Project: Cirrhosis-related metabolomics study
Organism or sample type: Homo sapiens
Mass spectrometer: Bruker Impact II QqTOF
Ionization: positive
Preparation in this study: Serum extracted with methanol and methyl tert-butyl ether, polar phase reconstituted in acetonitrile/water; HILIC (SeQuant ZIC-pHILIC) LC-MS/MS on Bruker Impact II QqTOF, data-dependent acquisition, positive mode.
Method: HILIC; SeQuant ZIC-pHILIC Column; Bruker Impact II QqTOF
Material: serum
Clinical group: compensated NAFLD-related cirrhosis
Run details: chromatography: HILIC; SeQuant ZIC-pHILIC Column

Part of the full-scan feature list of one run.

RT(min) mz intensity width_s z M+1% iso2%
14.35 315.230 5.7e2 5 - - -
14.37 158.996 4.4e2 10 - - -
14.53 204.152 1.1e3 22 - - -
14.59 119.089 5.2e2 14 - - -
14.60 130.086 8.6e2 29 - - -
14.61 175.027 4.2e2 3 - - -
14.66 190.162 1.1e3 18 - - -
14.66 228.195 5.4e2 14 - - -
14.73 132.101 8.4e2 16 - - -
14.73 116.070 6.4e2 6 - - -
14.76 86.096 4.9e2 6 - - -
14.76 147.111 6.4e2 9 - - -
14.79 247.208 4.9e2 5 - - -
14.79 228.196 4.5e2 7 - - -
14.84 102.128 5.6e2 17 - - -
14.86 133.097 4.4e2 4 - - -
14.86 175.026 7.9e2 8 - - -
14.93 228.195 5.0e2 3 - - -
14.93 147.111 5.0e2 3 - - -
14.98 132.101 5.4e2 3 - - -
14.99 228.195 6.0e2 6 - - -
15.02 311.200 7.7e2 32 - - -
15.02 264.217 6.9e2 20 - - -
15.04 125.071 4.8e2 6 - - -
15.06 132.101 7.3e2 12 - - -
15.06 175.145 6.4e2 5 - - -
15.10 81.031 5.4e2 6 - - -
15.11 217.038 6.3e2 6 - - -
15.11 177.006 4.7e2 3 - - -
15.11 315.234 7.2e2 4 - - -
15.13 434.070 9.8e2 23 - - -
15.16 133.097 5.7e2 5 - - -
15.16 86.097 5.3e2 4 - - -
15.17 247.209 5.0e2 5 - - -
15.19 104.108 4.3e2 9 - - -
15.23 116.985 5.6e2 4 - - -
15.29 81.031 5.6e2 7 - - -
15.34 130.086 1.4e3 18 - - -
15.35 183.109 8.3e2 16 - - -
15.35 102.128 7.3e2 5 - - -
15.36 86.097 5.8e2 9 - - -
15.36 116.985 4.4e2 2 - - -
15.37 191.138 7.8e2 10 - - -
15.37 264.216 5.6e2 3 - - -
15.38 189.157 4.7e2 6 - - -
15.40 175.117 8.4e2 5 - - -
15.40 132.101 7.3e2 43 - - -
15.41 81.031 6.0e2 15 - - -
15.45 315.232 6.2e2 12 - - -
15.46 228.195 5.5e2 5 - - -
15.46 175.027 5.2e2 5 - - -
15.48 203.052 4.5e2 4 - - -
15.52 247.209 5.0e2 5 - - -
15.53 264.217 6.4e2 6 - - -
15.58 111.055 4.4e2 5 - - -
15.59 315.235 5.0e2 7 - - -
15.61 158.995 5.5e2 9 - - -
15.66 331.147 1.2e3 20 - - -
15.69 310.168 1.0e3 11 - - -
15.69 189.133 8.3e2 14 - - -
15.69 315.232 6.2e2 11 - - -
15.76 114.066 2.0e3 43 - - -
15.77 158.996 4.6e2 7 - - -
15.79 125.070 8.7e2 26 - - -
15.80 119.089 5.8e2 7 - - -
15.85 315.230 5.7e2 4 - - -
15.86 264.218 5.9e2 6 - - -
15.88 158.995 5.6e2 8 - - -
15.94 83.022 2.3e3 85 - - -
15.94 175.026 5.6e2 7 - - -
16.01 157.080 7.0e2 9 - - -
16.01 311.201 5.0e2 19 - - -
16.01 177.006 4.6e2 12 - - -
16.02 189.133 9.2e2 11 - - -
16.05 128.070 4.7e2 10 - - -
16.09 161.128 8.0e2 18 - - -
16.13 294.221 1.9e3 12 - - -
16.14 101.108 1.7e3 15 - - -
16.14 85.084 8.0e2 19 - - -
16.15 102.092 1.5e3 15 - - -
16.15 645.362 5.7e2 12 - - -
16.17 477.271 1.0e3 20 - - -
16.17 212.094 9.2e2 23 - - -
16.17 358.201 6.8e2 22 - - -
16.19 623.375 8.6e2 15 - - -
16.19 112.075 5.2e2 15 - - -
16.21 315.200 1.1e3 22 - - -
16.24 119.089 5.4e2 17 - - -
16.27 110.071 7.0e2 16 - - -
16.30 173.985 4.0e2 8 - - -
16.34 157.079 4.4e2 15 - - -
16.35 155.973 1.0e3 59 - - -
16.36 132.102 5.5e2 5 - - -
16.38 337.173 1.9e3 18 - - -
16.41 158.996 4.7e2 16 - - -
16.42 279.203 2.0e3 12 - - -
16.42 550.903 6.2e2 11 - - -
16.45 81.032 4.9e2 8 - - -
16.48 175.027 6.0e2 18 - - -
16.49 173.984 6.5e2 17 - - -
